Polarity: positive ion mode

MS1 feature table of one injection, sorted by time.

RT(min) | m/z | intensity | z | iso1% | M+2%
14.33 | 337.283 | 7.4e0 | - | - | -
14.34 | 507.269 | 1.3e1 | - | - | -
14.34 | 540.429 | 5.1e0 | - | - | -
14.35 | 540.199 | 1.7e1 | - | - | -
14.35 | 640.142 | 8.1e0 | - | - | -
14.36 | 141.959 | 1.7e1 | - | - | -
14.37 | 145.990 | 4.1e0 | - | - | -
14.37 | 506.496 | 4.1e0 | - | - | -
14.37 | 562.540 | 4.1e0 | - | - | -
14.37 | 109.520 | 4.1e0 | - | - | -
14.38 | 467.281 | 2.7e1 | - | - | -
14.38 | 145.955 | 2.2e1 | - | - | -
14.38 | 290.619 | 1.4e1 | - | - | -
14.38 | 113.966 | 1.2e1 | - | - | -
14.38 | 526.444 | 1.6e1 | - | - | -
14.38 | 241.895 | 1.4e1 | - | - | -
14.38 | 101.513 | 1.0e1 | - | - | -
14.38 | 452.427 | 7.1e0 | - | - | -
14.38 | 518.454 | 6.1e0 | - | - | -
14.38 | 444.335 | 6.1e0 | - | - | -
14.39 | 223.990 | 2.2e1 | - | - | -
14.39 | 539.543 | 5.1e0 | - | - | -
14.39 | 128.953 | 4.1e0 | - | - | -
14.40 | 141.981 | 4.1e1 | - | - | -
14.40 | 687.132 | 1.4e1 | - | - | -
14.40 | 612.553 | 4.1e0 | - | - | -
14.41 | 115.967 | 2.5e1 | - | - | -
14.41 | 101.014 | 1.2e1 | - | - | -
14.42 | 182.968 | 3.7e1 | - | - | -
14.42 | 302.987 | 2.9e1 | - | - | -
14.42 | 483.269 | 1.9e1 | - | - | -
14.42 | 144.992 | 1.6e1 | - | - | -
14.42 | 102.133 | 1.1e1 | - | - | -
14.42 | 101.507 | 1.0e1 | - | - | -
14.43 | 685.148 | 1.0e1 | - | - | -
14.43 | 110.968 | 6.1e0 | - | - | -
14.43 | 594.602 | 8.1e0 | - | - | -
14.44 | 304.978 | 1.3e1 | - | - | -
14.44 | 293.888 | 5.9e0 | - | - | -
14.44 | 663.481 | 5.1e0 | - | - | -
14.45 | 156.995 | 1.1e1 | - | - | -
14.45 | 102.128 | 8.1e0 | - | - | -
14.46 | 141.986 | 3.8e1 | - | - | -
14.46 | 507.275 | 3.0e1 | - | - | -
14.46 | 244.896 | 1.3e1 | - | - | -
14.46 | 292.621 | 7.4e0 | - | - | -
14.46 | 300.980 | 4.6e0 | - | - | -
14.47 | 269.098 | 6.1e0 | - | - | -
14.47 | 185.999 | 6.1e0 | - | - | -
14.47 | 536.520 | 5.1e0 | - | - | -
14.48 | 241.891 | 2.0e1 | - | - | -
14.48 | 377.327 | 4.1e0 | - | - | -
14.49 | 113.018 | 3.1e1 | - | - | -
14.49 | 506.264 | 1.5e1 | - | - | -
14.49 | 100.958 | 7.1e0 | - | - | -
14.50 | 485.298 | 2.9e1 | - | - | -
14.50 | 338.351 | 1.4e1 | - | - | -
14.50 | 286.908 | 8.1e0 | - | - | -
14.50 | 636.662 | 6.1e0 | - | - | -
14.51 | 245.884 | 2.3e1 | - | - | -
14.51 | 117.956 | 7.1e0 | - | - | -
14.51 | 590.576 | 6.1e0 | - | - | -
14.52 | 145.961 | 2.8e1 | - | - | -
14.52 | 687.148 | 8.1e0 | - | - | -
14.52 | 496.455 | 6.1e0 | - | - | -
14.52 | 544.495 | 5.1e0 | - | - | -
14.54 | 314.285 | 2.3e1 | - | - | -
14.54 | 554.614 | 4.1e0 | - | - | -
14.54 | 541.213 | 4.1e1 | - | - | -
14.54 | 115.970 | 2.0e1 | - | - | -
14.55 | 110.020 | 1.9e1 | - | - | -
14.55 | 623.638 | 6.1e0 | - | - | -
14.56 | 100.014 | 2.0e1 | - | - | -
14.56 | 144.988 | 1.5e1 | - | - | -
14.56 | 553.547 | 1.0e1 | - | - | -
14.56 | 967.554 | 7.1e0 | - | - | -
14.57 | 186.985 | 3.2e1 | - | - | -
14.57 | 101.009 | 1.1e1 | - | - | -
14.57 | 540.548 | 8.4e0 | - | - | -
14.57 | 272.097 | 4.1e0 | - | - | -
14.58 | 156.989 | 8.8e0 | - | - | -
14.59 | 141.986 | 3.6e1 | - | - | -
14.59 | 290.618 | 1.5e1 | - | - | -
14.59 | 101.512 | 1.1e1 | - | - | -
14.59 | 614.475 | 7.1e0 | - | - | -
14.60 | 449.269 | 2.3e1 | - | - | -
14.60 | 113.968 | 1.3e1 | - | - | -
14.60 | 608.614 | 8.1e0 | - | - | -
14.60 | 128.957 | 6.5e0 | - | - | -
14.60 | 602.577 | 6.1e0 | - | - | -
14.61 | 540.200 | 1.9e1 | - | - | -
14.61 | 480.461 | 1.3e1 | - | - | -
14.61 | 518.477 | 9.3e0 | - | - | -
14.61 | 520.492 | 8.1e0 | - | - | -
14.61 | 450.282 | 6.1e0 | - | - | -
14.61 | 109.523 | 5.1e0 | - | - | -
14.61 | 102.099 | 4.1e0 | - | - | -
14.62 | 534.502 | 1.0e1 | - | - | -
14.63 | 115.967 | 2.5e1 | - | - | -
14.63 | 594.579 | 7.1e0 | - | - | -
14.64 | 635.650 | 4.3e0 | - | - | -
14.65 | 448.256 | 3.5e1 | - | - | -
14.65 | 654.347 | 2.9e1 | - | - | -
14.65 | 284.919 | 2.8e1 | - | - | -
14.65 | 223.994 | 2.4e1 | - | - | -
14.65 | 101.511 | 1.8e1 | - | - | -
14.65 | 552.551 | 9.1e0 | - | - | -
14.65 | 724.395 | 6.8e0 | - | - | -
14.65 | 257.274 | 1.3e1 | - | - | -
14.65 | 564.551 | 1.1e1 | - | - | -
14.65 | 270.596 | 7.4e0 | - | - | -
14.65 | 388.153 | 6.1e0 | - | - | -
14.65 | 269.095 | 4.1e0 | - | - | -
14.66 | 580.219 | 8.1e0 | - | - | -
14.66 | 568.587 | 7.1e0 | - | - | -
14.66 | 738.389 | 6.1e0 | - | - | -
14.67 | 485.297 | 2.2e1 | - | - | -
14.67 | 286.914 | 1.4e1 | - | - | -
14.67 | 640.134 | 1.0e1 | - | - | -
14.68 | 449.280 | 2.1e1 | - | - | -
14.68 | 483.273 | 1.9e1 | - | - | -
14.68 | 467.436 | 8.1e0 | - | - | -
14.69 | 101.968 | 1.1e1 | - | - | -
14.69 | 480.452 | 7.1e0 | - | - | -
14.69 | 652.652 | 7.1e0 | - | - | -
14.70 | 638.311 | 4.1e1 | - | - | -
14.70 | 590.564 | 7.1e0 | - | - | -
14.70 | 540.443 | 5.8e0 | - | - | -
14.70 | 657.605 | 5.1e0 | - | - | -
14.71 | 467.279 | 2.7e1 | - | - | -
14.71 | 482.472 | 1.3e1 | - | - | -
14.71 | 165.991 | 1.0e1 | - | - | -
14.71 | 650.678 | 9.3e0 | - | - | -
14.71 | 145.963 | 1.9e1 | - | - | -
14.71 | 606.605 | 1.2e1 | 1 | 33 | -
14.71 | 117.965 | 9.1e0 | - | - | -
14.71 | 556.583 | 4.1e0 | - | - | -
14.73 | 467.289 | 2.6e1 | - | - | -
14.73 | 302.981 | 2.0e1 | - | - | -
14.73 | 100.013 | 1.7e1 | - | - | -
14.73 | 110.018 | 1.4e1 | - | - | -
14.73 | 562.533 | 1.1e1 | - | - | -
14.73 | 154.970 | 9.1e0 | - | - | -
14.73 | 644.617 | 8.1e0 | - | - | -
14.73 | 684.162 | 4.1e0 | - | - | -
14.74 | 1021.485 | 6.1e0 | - | - | -
14.75 | 550.552 | 8.1e0 | - | - | -
14.76 | 271.093 | 1.7e1 | - | - | -
14.76 | 548.515 | 1.2e1 | - | - | -
14.76 | 338.343 | 1.0e1 | - | - | -
14.76 | 113.971 | 1.0e1 | - | - | -
14.76 | 109.516 | 4.1e0 | - | - | -
14.76 | 270.102 | 3.2e1 | - | - | -
14.76 | 568.590 | 1.5e1 | - | - | -
14.76 | 167.993 | 8.1e0 | - | - | -
14.76 | 556.487 | 6.0e0 | - | - | -
14.76 | 651.661 | 5.1e0 | - | - | -
14.77 | 145.955 | 2.0e1 | - | - | -
14.77 | 117.960 | 1.0e1 | - | - | -
14.77 | 567.608 | 6.1e0 | - | - | -
14.77 | 678.704 | 6.1e0 | - | - | -
14.78 | 284.916 | 3.0e1 | - | - | -
14.78 | 544.483 | 1.6e1 | - | - | -
14.78 | 664.653 | 9.1e0 | - | - | -
14.78 | 147.947 | 7.0e0 | - | - | -
14.78 | 103.960 | 5.1e0 | - | - | -
14.78 | 706.707 | 5.1e0 | - | - | -
14.79 | 540.207 | 1.3e1 | - | - | -
14.80 | 110.018 | 1.4e1 | - | - | -
14.80 | 102.133 | 1.3e1 | - | - | -
14.80 | 494.822 | 5.6e0 | - | - | -
14.81 | 138.979 | 1.2e1 | - | - | -
14.81 | 578.202 | 9.5e0 | - | - | -
14.81 | 484.489 | 8.1e0 | - | - | -
14.81 | 149.019 | 7.1e0 | - | - | -
14.82 | 536.526 | 1.1e1 | - | - | -
14.82 | 337.281 | 6.1e0 | - | - | -
14.82 | 510.502 | 1.4e1 | - | - | -
14.82 | 485.486 | 8.1e0 | - | - | -
14.82 | 574.522 | 6.1e0 | - | - | -
14.82 | 102.093 | 5.1e0 | - | - | -
14.83 | 223.995 | 2.5e1 | - | - | -
14.83 | 115.965 | 1.8e1 | - | - | -
14.83 | 558.508 | 1.2e1 | - | - | -
14.83 | 614.557 | 1.0e1 | - | - | -
14.83 | 658.625 | 1.0e1 | - | - | -
14.84 | 182.968 | 3.8e1 | - | - | -
14.84 | 636.645 | 1.4e1 | - | - | -
14.84 | 683.152 | 5.1e0 | - | - | -
14.85 | 282.283 | 3.0e1 | - | - | -
14.85 | 634.632 | 1.7e1 | - | - | -
14.85 | 638.667 | 8.5e0 | - | - | -
14.85 | 302.902 | 5.1e0 | - | - | -
14.87 | 637.319 | 2.7e1 | - | - | -
14.87 | 314.287 | 1.8e1 | - | - | -
14.87 | 580.600 | 1.5e1 | - | - | -
14.87 | 590.557 | 9.1e0 | - | - | -
14.87 | 553.548 | 6.1e0 | - | - | -
14.87 | 686.520 | 5.3e0 | - | - | -
14.88 | 507.280 | 3.0e1 | - | - | -
14.88 | 101.013 | 1.2e1 | - | - | -
14.88 | 610.644 | 1.1e1 | - | - | -
14.88 | 675.672 | 1.0e1 | - | - | -
14.88 | 149.027 | 8.1e0 | - | - | -
14.88 | 586.540 | 8.1e0 | - | - | -
14.88 | 154.972 | 6.1e0 | - | - | -
14.89 | 270.099 | 3.1e1 | - | - | -
14.89 | 534.509 | 2.0e1 | - | - | -
14.89 | 578.576 | 2.0e1 | - | - | -
14.89 | 483.266 | 1.6e1 | - | - | -
14.89 | 112.080 | 7.1e0 | - | - | -
14.90 | 282.289 | 2.6e1 | - | - | -
14.90 | 537.540 | 1.1e1 | - | - | -
14.90 | 464.438 | 6.1e0 | - | - | -
14.91 | 572.526 | 1.0e1 | - | - | -
14.92 | 158.968 | 1.5e1 | - | - | -
14.92 | 621.608 | 7.1e0 | - | - | -
14.92 | 187.990 | 5.1e0 | - | - | -
14.93 | 480.457 | 1.2e1 | - | - | -
14.93 | 509.492 | 1.0e1 | - | - | -
14.93 | 270.601 | 9.1e0 | - | - | -
14.94 | 138.981 | 1.7e1 | - | - | -
14.94 | 636.644 | 1.1e1 | - | - | -
14.94 | 542.456 | 7.1e0 | - | - | -
14.95 | 101.508 | 2.4e1 | - | - | -
14.95 | 165.993 | 1.8e1 | - | - | -
14.95 | 514.533 | 7.1e0 | - | - | -
14.96 | 125.972 | 1.0e1 | - | - | -
14.97 | 100.960 | 1.6e1 | - | - | -
14.98 | 145.960 | 3.9e1 | - | - | -
14.98 | 241.891 | 2.0e1 | - | - | -
14.98 | 646.625 | 1.2e1 | - | - | -
14.98 | 533.505 | 6.1e0 | - | - | -
14.98 | 109.522 | 6.1e0 | - | - | -
14.98 | 466.268 | 1.9e1 | - | - | -
14.98 | 554.560 | 1.5e1 | - | - | -
14.98 | 525.532 | 1.1e1 | - | - | -
14.98 | 101.970 | 8.1e0 | - | - | -
14.98 | 586.532 | 7.1e0 | - | - | -
14.99 | 256.923 | 1.8e1 | - | - | -
15.00 | 604.599 | 1.8e1 | 1 | 56 | -
15.00 | 644.620 | 1.2e1 | - | - | -
15.00 | 650.656 | 1.1e1 | - | - | -
15.00 | 521.498 | 9.1e0 | - | - | -
15.00 | 585.483 | 5.1e0 | - | - | -
15.01 | 566.582 | 1.8e1 | - | - | -
15.01 | 496.483 | 1.7e1 | - | - | -
15.01 | 576.566 | 1.5e1 | - | - | -
15.01 | 715.190 | 1.1e1 | - | - | -
15.02 | 639.145 | 1.9e1 | - | - | -
15.03 | 494.829 | 1.5e1 | - | - | -
15.03 | 103.962 | 1.2e1 | - | - | -
15.03 | 554.446 | 9.1e0 | - | - | -
15.04 | 117.962 | 1.6e1 | - | - | -
15.04 | 113.967 | 2.1e1 | - | - | -
15.04 | 102.509 | 1.0e1 | - | - | -
15.04 | 247.886 | 9.1e0 | - | - | -
15.05 | 652.671 | 1.3e1 | - | - | -
15.05 | 704.730 | 8.1e0 | - | - | -
15.06 | 536.521 | 2.2e1 | - | - | -
15.06 | 582.580 | 1.1e1 | - | - | -
15.06 | 537.534 | 9.1e0 | - | - | -
15.06 | 633.644 | 9.1e0 | - | - | -
15.07 | 592.599 | 1.9e1 | - | - | -
15.07 | 244.895 | 1.8e1 | - | - | -
15.07 | 566.574 | 1.6e1 | - | - | -
15.07 | 508.296 | 1.1e1 | - | - | -
15.07 | 641.127 | 1.1e1 | - | - | -
15.08 | 550.539 | 2.1e1 | - | - | -
15.08 | 538.540 | 1.9e1 | - | - | -
15.08 | 178.988 | 6.1e0 | - | - | -
15.09 | 256.916 | 2.7e1 | - | - | -
15.09 | 117.965 | 2.4e1 | - | - | -
15.09 | 562.536 | 1.9e1 | - | - | -
15.09 | 548.530 | 1.9e1 | - | - | -
15.09 | 137.966 | 1.7e1 | - | - | -
15.09 | 285.917 | 1.5e1 | - | - | -
15.09 | 102.513 | 1.2e1 | - | - | -
15.09 | 682.172 | 1.1e1 | - | - | -
15.11 | 578.574 | 2.2e1 | - | - | -
15.11 | 146.984 | 1.7e1 | - | - | -
15.11 | 630.607 | 1.6e1 | 1 | 62 | -
15.11 | 111.278 | 8.1e0 | - | - | -
15.12 | 447.263 | 3.2e1 | - | - | -
15.12 | 286.913 | 2.5e1 | - | - | -
15.12 | 590.566 | 2.0e1 | - | - | -
15.12 | 544.501 | 1.1e1 | - | - | -
15.13 | 467.281 | 2.3e1 | - | - | -
15.13 | 311.274 | 1.5e1 | - | - | -
15.13 | 676.685 | 1.4e1 | - | - | -
15.13 | 111.782 | 8.1e0 | - | - | -
15.14 | 156.992 | 2.1e1 | - | - | -
15.14 | 634.636 | 2.0e1 | - | - | -
15.14 | 313.906 | 1.8e1 | - | - | -
15.14 | 565.586 | 1.3e1 | - | - | -
15.14 | 154.972 | 9.9e0 | - | - | -
15.14 | 126.970 | 8.1e0 | - | - | -
15.14 | 101.965 | 8.1e0 | - | - | -
15.14 | 541.216 | 3.2e1 | - | - | -
15.14 | 314.285 | 2.1e1 | - | - | -
15.14 | 594.612 | 2.1e1 | - | - | -
15.14 | 550.540 | 2.1e1 | - | - | -
15.14 | 539.547 | 1.3e1 | - | - | -
15.14 | 610.652 | 1.3e1 | - | - | -
15.14 | 641.127 | 7.9e0 | - | - | -
15.15 | 482.465 | 2.7e1 | - | - | -
15.15 | 540.553 | 2.6e1 | - | - | -
15.15 | 604.594 | 1.9e1 | - | - | -
15.15 | 492.467 | 1.2e1 | - | - | -
15.16 | 560.516 | 1.7e1 | - | - | -
15.16 | 551.529 | 1.2e1 | - | - | -
15.16 | 103.958 | 1.1e1 | - | - | -
15.16 | 153.132 | 7.1e0 | - | - | -
15.17 | 110.021 | 2.6e1 | - | - | -
15.17 | 606.618 | 1.9e1 | - | - | -
15.17 | 258.922 | 1.7e1 | - | - | -
15.17 | 183.968 | 1.6e1 | - | - | -
15.18 | 117.963 | 2.2e1 | - | - | -
15.18 | 113.521 | 1.8e1 | - | - | -
15.19 | 658.632 | 1.8e1 | - | - | -
15.19 | 485.295 | 1.5e1 | - | - | -
15.19 | 124.968 | 1.2e1 | - | - | -
15.19 | 716.210 | 6.1e0 | - | - | -
15.20 | 114.018 | 2.7e1 | - | - | -
15.20 | 580.597 | 2.3e1 | - | - | -
15.20 | 618.609 | 1.9e1 | - | - | -
15.20 | 662.664 | 1.8e1 | - | - | -
15.20 | 609.601 | 1.3e1 | - | - | -
15.20 | 664.671 | 1.3e1 | - | - | -
15.20 | 182.194 | 1.1e1 | - | - | -
15.20 | 615.544 | 8.3e0 | - | - | -
15.20 | 538.547 | 2.6e1 | - | - | -
15.20 | 928.221 | 1.1e1 | - | - | -
15.21 | 101.510 | 3.8e1 | - | - | -
15.21 | 526.550 | 1.6e1 | - | - | -
15.21 | 167.992 | 1.5e1 | - | - | -
15.21 | 506.473 | 1.5e1 | - | - | -
15.21 | 156.998 | 1.5e1 | - | - | -
15.21 | 551.542 | 1.2e1 | - | - | -
15.21 | 111.737 | 6.6e0 | - | - | -
15.22 | 534.510 | 2.1e1 | - | - | -
15.22 | 101.969 | 1.6e1 | - | - | -
15.22 | 927.240 | 1.5e1 | - | - | -
15.22 | 547.507 | 1.2e1 | - | - | -
15.22 | 111.282 | 1.0e1 | - | - | -
15.23 | 548.521 | 2.7e1 | - | - | -
15.23 | 576.562 | 1.8e1 | - | - | -
15.23 | 113.516 | 1.4e1 | - | - | -
15.23 | 490.451 | 6.1e0 | - | - | -
15.23 | 300.893 | 5.1e0 | - | - | -
15.24 | 142.993 | 3.9e1 | - | - | -
15.24 | 165.995 | 3.8e1 | - | - | -
15.24 | 578.581 | 2.6e1 | - | - | -
15.24 | 591.582 | 1.4e1 | - | - | -
15.24 | 572.524 | 1.3e1 | - | - | -
15.24 | 507.484 | 1.3e1 | - | - | -
15.24 | 612.619 | 1.0e1 | - | - | -
15.24 | 160.984 | 5.3e0 | - | - | -
15.25 | 286.914 | 2.9e1 | - | - | -
15.25 | 500.531 | 1.4e1 | - | - | -
15.25 | 138.983 | 3.9e1 | - | - | -
15.25 | 524.532 | 2.3e1 | - | - | -
15.25 | 241.895 | 1.8e1 | - | - | -
15.25 | 660.645 | 1.7e1 | - | - | -
15.25 | 156.992 | 1.6e1 | - | - | -
15.25 | 575.554 | 1.2e1 | - | - | -
15.25 | 102.511 | 1.0e1 | - | - | -
15.25 | 470.465 | 9.1e0 | - | - | -
15.25 | 649.675 | 8.1e0 | - | - | -
15.26 | 103.964 | 2.0e1 | - | - | -
15.26 | 112.970 | 1.4e1 | - | - | -
15.26 | 285.920 | 1.4e1 | - | - | -
15.26 | 102.132 | 1.3e1 | - | - | -
15.26 | 581.579 | 1.1e1 | - | - | -
15.27 | 520.509 | 2.4e1 | - | - | -
15.27 | 110.019 | 2.3e1 | - | - | -
15.27 | 494.830 | 2.1e1 | - | - | -
15.27 | 543.219 | 1.6e1 | - | - | -
15.27 | 112.420 | 1.0e1 | - | - | -
15.27 | 702.690 | 8.1e0 | - | - | -
15.27 | 136.029 | 8.1e0 | - | - | -
15.27 | 451.792 | 7.2e0 | - | - | -
15.28 | 596.623 | 1.9e1 | - | - | -
15.28 | 539.548 | 1.5e1 | - | - | -
15.28 | 655.643 | 1.0e1 | - | - | -
15.29 | 594.609 | 3.5e1 | - | - | -
15.29 | 101.012 | 3.4e1 | - | - | -
15.29 | 449.275 | 1.3e1 | - | - | -
15.29 | 688.678 | 1.0e1 | - | - | -
15.29 | 100.078 | 8.1e0 | - | - | -
15.30 | 593.276 | 3.3e1 | - | - | -
15.30 | 506.485 | 1.6e1 | - | - | -
15.30 | 619.593 | 1.5e1 | - | - | -
15.30 | 559.406 | 6.1e0 | - | - | -
15.31 | 636.647 | 2.8e1 | - | - | -
15.31 | 526.523 | 1.9e1 | - | - | -
15.31 | 650.655 | 1.7e1 | - | - | -
15.31 | 149.027 | 1.2e1 | - | - | -
15.31 | 136.026 | 9.1e0 | - | - | -
15.31 | 145.962 | 3.7e1 | - | - | -
